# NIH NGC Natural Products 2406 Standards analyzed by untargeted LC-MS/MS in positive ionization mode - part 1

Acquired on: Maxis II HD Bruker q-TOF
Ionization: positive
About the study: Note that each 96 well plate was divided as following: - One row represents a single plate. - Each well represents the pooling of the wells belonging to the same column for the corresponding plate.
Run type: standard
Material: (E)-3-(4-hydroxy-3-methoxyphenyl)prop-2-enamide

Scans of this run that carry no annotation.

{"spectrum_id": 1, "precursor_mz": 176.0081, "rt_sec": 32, "mz": [76.999,78.997,86.003,86.994,95.008,99.004,104.014,116.005,125.009,146.010], "RelativeIntensity": [15,7,41,7,100,5,36,46,11,7]}

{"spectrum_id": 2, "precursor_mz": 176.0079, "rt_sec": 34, "mz": [76.998,77.987,79.021,86.002,95.008,96.995,97.007,98.982,104.015,106.998,116.005,125.006,137.005,146.006], "RelativeIntensity": [31,11,9,67,100,5,5,6,29,10,54,7,10,12]}

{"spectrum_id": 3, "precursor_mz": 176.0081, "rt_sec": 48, "mz": [76.996,77.987,86.003,86.992,95.008,96.002,104.012,107.001,115.987,116.005,125.009], "RelativeIntensity": [8,7,46,6,100,7,19,7,6,18,11]}

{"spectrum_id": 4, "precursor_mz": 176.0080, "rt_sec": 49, "mz": [76.997,80.886,86.003,86.993,90.980,95.008,95.030,103.998,104.013,106.999,117.002,118.995,125.009,137.001], "RelativeIntensity": [24,4,42,7,5,100,4,10,29,9,5,5,14,5]}

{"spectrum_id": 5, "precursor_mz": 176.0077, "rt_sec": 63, "mz": [76.996,86.003,86.993,89.980,95.009,104.012,106.999,108.007,109.985,116.006,125.010,137.004,146.007], "RelativeIntensity": [9,32,10,4,100,20,7,7,6,30,7,6,10]}

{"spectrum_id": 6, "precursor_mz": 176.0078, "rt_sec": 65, "mz": [76.997,77.992,86.003,95.008,104.015,107.000,116.006,146.007], "RelativeIntensity": [12,4,24,100,22,7,26,26]}

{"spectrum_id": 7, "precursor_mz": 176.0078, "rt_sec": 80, "mz": [76.999,77.986,86.003,86.992,95.009,95.999,104.014,116.004,125.009,146.007], "RelativeIntensity": [17,11,33,7,100,16,30,8,4,5]}

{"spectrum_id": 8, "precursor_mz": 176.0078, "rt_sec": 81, "mz": [76.997,77.988,86.003,87.003,87.993,94.988,95.009,96.004,97.995,99.007,104.015,107.967,116.005,118.996], "RelativeIntensity": [13,21,59,10,4,9,100,17,10,6,60,5,25,6]}

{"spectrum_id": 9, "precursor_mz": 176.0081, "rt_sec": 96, "mz": [69.985,76.997,86.003,86.992,95.008,96.003,104.014,105.014,107.003,116.006,146.007], "RelativeIntensity": [4,15,55,10,100,11,33,7,13,25,16]}

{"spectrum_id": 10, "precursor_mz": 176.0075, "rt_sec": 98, "mz": [76.987,78.994,86.003,86.992,95.009,96.001,97.997,104.016,105.003,107.004,116.005,116.995,125.015], "RelativeIntensity": [5,5,33,13,100,14,4,50,7,7,7,8,10]}

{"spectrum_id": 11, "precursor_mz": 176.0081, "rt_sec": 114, "mz": [76.998,85.984,86.004,86.993,95.009,95.998,104.013,105.011,116.007], "RelativeIntensity": [16,5,35,13,100,7,23,6,33]}

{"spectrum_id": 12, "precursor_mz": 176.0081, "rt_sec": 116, "mz": [77.985,86.004,95.009,95.996,104.014,106.997,116.007,125.009,137.163,146.007], "RelativeIntensity": [4,50,100,4,60,8,15,13,5,10]}

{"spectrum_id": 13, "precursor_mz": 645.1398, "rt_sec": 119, "mz": [189.049,230.020,231.036,245.044,246.051,287.058,305.066,307.086,323.077], "RelativeIntensity": [6,14,5,100,20,7,27,5,24]}

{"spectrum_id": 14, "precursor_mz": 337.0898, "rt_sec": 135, "mz": [174.031,202.026,203.032,230.021,231.026,245.044,246.048], "RelativeIntensity": [6,6,5,36,15,100,25]}

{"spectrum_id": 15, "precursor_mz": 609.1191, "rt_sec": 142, "mz": [244.038,245.045,272.032,287.055,288.058,305.065], "RelativeIntensity": [7,5,19,100,12,25]}

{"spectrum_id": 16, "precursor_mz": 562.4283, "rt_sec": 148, "mz": [95.087,109.101,123.115,125.096,191.181,219.172,237.185,238.190], "RelativeIntensity": [18,6,11,5,6,9,100,17]}

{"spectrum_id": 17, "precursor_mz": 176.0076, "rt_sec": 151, "mz": [86.002,86.993,90.986,94.971,95.009,96.001,104.014,107.000,116.006,120.965,125.013,126.008,129.006,146.008], "RelativeIntensity": [41,10,6,5,100,12,39,14,23,5,7,5,5,20]}

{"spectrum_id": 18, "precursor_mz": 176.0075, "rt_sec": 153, "mz": [76.997,86.003,86.988,95.009,96.003,104.014,116.006,118.001], "RelativeIntensity": [9,49,8,100,5,10,28,6]}

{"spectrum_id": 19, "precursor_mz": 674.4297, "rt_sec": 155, "mz": [72.080,114.094,140.106,156.102,182.119,190.143,200.123,243.170,255.172,273.181,434.290,515.354,656.429,657.423], "RelativeIntensity": [83,24,22,27,44,61,29,17,24,15,21,20,100,19]}

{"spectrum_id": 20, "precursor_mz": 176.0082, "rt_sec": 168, "mz": [76.997,77.989,82.878,85.888,86.003,86.988,93.891,95.010,102.952,104.015,107.002,116.007,125.011,146.008], "RelativeIntensity": [23,9,7,7,21,10,5,100,5,22,9,30,16,16]}

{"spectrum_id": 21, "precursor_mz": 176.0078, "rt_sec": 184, "mz": [76.997,86.004,86.992,95.009,95.998,104.013,105.013,107.001,108.011,116.004,125.010,126.012,137.002,146.006], "RelativeIntensity": [6,54,8,100,10,21,5,5,4,13,26,4,9,16]}

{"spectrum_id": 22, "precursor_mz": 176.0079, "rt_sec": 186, "mz": [76.999,77.984,79.018,86.004,86.999,87.929,95.010,104.015,107.003,116.007,116.998,125.010,137.000,146.008], "RelativeIntensity": [17,8,7,43,9,5,100,38,8,19,8,16,6,9]}

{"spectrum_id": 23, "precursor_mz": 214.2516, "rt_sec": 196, "mz": [76.998,86.003,95.008,98.986,104.014,106.998,108.993,116.005,121.070,129.989,137.002,146.008,152.995,214.252], "RelativeIntensity": [5,60,100,8,29,23,4,34,5,5,9,27,5,40]}

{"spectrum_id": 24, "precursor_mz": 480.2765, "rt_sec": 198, "mz": [129.070,138.092,166.088,179.145,270.188,271.172,310.179,340.264,342.259,366.246,384.253,385.260,402.267,403.262], "RelativeIntensity": [9,16,34,8,9,10,10,10,8,8,70,35,100,16]}

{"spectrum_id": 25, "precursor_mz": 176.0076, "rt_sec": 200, "mz": [86.003,86.994,95.009,96.004,104.016,116.004,125.011], "RelativeIntensity": [33,7,100,8,20,26,6]}

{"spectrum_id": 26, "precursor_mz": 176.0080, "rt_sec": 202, "mz": [76.987,76.998,86.002,86.991,87.988,94.929,95.008,101.065,104.015,107.002,116.003,146.006], "RelativeIntensity": [7,12,28,4,4,6,100,5,33,22,14,9]}

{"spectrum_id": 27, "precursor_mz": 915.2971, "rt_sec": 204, "mz": [437.121,438.125,469.148,470.155], "RelativeIntensity": [100,19,23,5]}

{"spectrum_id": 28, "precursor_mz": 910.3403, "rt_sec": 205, "mz": [327.054,331.081,342.075,345.096,357.096,358.099,415.138,416.144], "RelativeIntensity": [7,14,10,9,57,10,100,21]}

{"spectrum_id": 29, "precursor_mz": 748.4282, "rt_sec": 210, "mz": [72.080,144.102,172.098,172.132,200.128,272.150,315.195,329.202,343.222,344.227,371.219,542.342,713.394,731.414], "RelativeIntensity": [13,94,21,100,29,18,19,14,41,12,22,22,14,32]}

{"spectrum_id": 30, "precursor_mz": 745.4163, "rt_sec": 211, "mz": [72.080,144.102,158.117,172.096,172.133,186.110,258.133,329.207,343.223,357.201,371.222,515.324,528.321,699.431], "RelativeIntensity": [18,100,88,40,34,22,13,35,26,14,21,11,15,17]}
